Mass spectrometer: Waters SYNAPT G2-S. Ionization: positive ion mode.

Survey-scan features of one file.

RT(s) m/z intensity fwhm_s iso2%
527 189.163 1.1e2 12 -
527 256.263 9.3e1 21 -
527 211.148 9.2e1 8 -
528 202.895 2.7e2 8 -
528 118.943 1.9e2 9 -
528 222.111 1.8e2 7 -
528 144.867 1.7e2 17 -
528 108.959 1.2e2 7 -
528 350.871 1.1e2 5 -
528 150.112 1.1e2 7 -
528 118.968 1.1e2 7 -
528 297.256 9.9e1 18 -
528 195.117 8.3e1 12 -
529 209.012 1.7e2 7 -
529 147.080 1.4e2 17 -
529 243.211 1.2e2 20 -
531 161.132 3.7e2 5 -
531 255.210 1.6e2 50 -
531 392.284 1.4e2 16 -
531 177.164 9.6e1 7 -
532 220.112 2.0e2 40 -
532 253.143 9.5e1 43 -
532 182.008 8.4e1 12 -
533 208.883 4.2e2 7 -
533 180.888 2.7e2 10 -
533 137.965 2.0e2 7 -
533 162.969 2.0e2 7 -
533 232.884 1.8e2 7 -
533 258.864 1.6e2 7 -
533 211.940 1.5e2 7 -
533 260.880 1.4e2 9 -
533 150.968 1.2e2 7 -
533 141.070 1.1e2 7 -
533 292.859 8.8e1 13 -
534 132.958 3.6e2 5 -
534 102.948 1.0e2 28 -
535 137.134 9.1e1 12 -
535 268.977 8.8e1 20 -
535 233.133 8.5e1 12 -
536 283.029 1.8e2 6 -
536 266.998 1.3e2 7 -
536 149.133 1.0e2 32 -
536 163.147 8.7e1 34 -
537 300.297 1.1e2 44 -
537 279.204 8.8e1 11 -
537 297.044 8.6e1 7 -
537 205.195 8.3e1 12 -
537 234.075 8.0e1 17 -
538 180.887 3.6e2 5 -
538 257.879 3.3e2 4 -
538 114.948 1.8e2 15 -
538 176.985 1.2e2 14 -
540 269.226 2.1e2 23 -
540 221.115 9.4e1 12 -
540 195.116 8.7e1 6 -
540 221.132 8.5e1 17 -
540 301.288 8.3e1 7 -
541 213.161 1.9e2 22 -
541 279.118 1.5e2 7 -
541 295.243 1.3e2 7 -
541 113.132 1.2e2 6 -
542 160.120 1.3e2 44 -
542 175.131 1.3e2 73 -
542 199.148 1.2e2 34 -
542 373.100 1.1e2 14 -
542 241.194 1.0e2 12 -
542 281.224 1.0e2 34 -
542 148.039 8.5e1 6 -
543 224.065 1.8e2 6 -
543 176.948 1.6e2 14 -
543 206.902 1.2e2 11 -
543 273.258 9.3e1 14 -
543 299.078 8.6e1 13 -
544 301.074 3.8e2 24 -
544 180.888 2.9e2 4 -
544 198.899 2.0e2 10 -
544 196.883 1.3e2 15 -
544 320.862 1.2e2 12 -
544 295.836 8.2e1 7 -
545 224.128 3.5e2 9 -
545 134.942 3.3e2 7 -
545 228.179 2.2e2 13 -
545 254.888 2.2e2 7 -
545 188.924 2.1e2 8 -
545 184.862 9.0e1 7 -
546 251.121 2.0e2 22 -
546 121.029 1.2e2 6 -
546 372.097 1.0e2 28 -
546 259.241 9.8e1 9 -
546 221.132 8.5e1 17 -
547 220.179 3.8e2 5 -
547 180.110 2.2e2 11 -
547 203.085 2.1e2 31 -
547 257.225 1.4e2 27 -
547 203.106 1.1e2 17 -
547 129.070 1.1e2 17 -
547 287.272 1.1e2 50 -
547 132.045 9.7e1 8 -
547 136.022 8.5e1 34 -
547 185.132 8.4e1 23 -
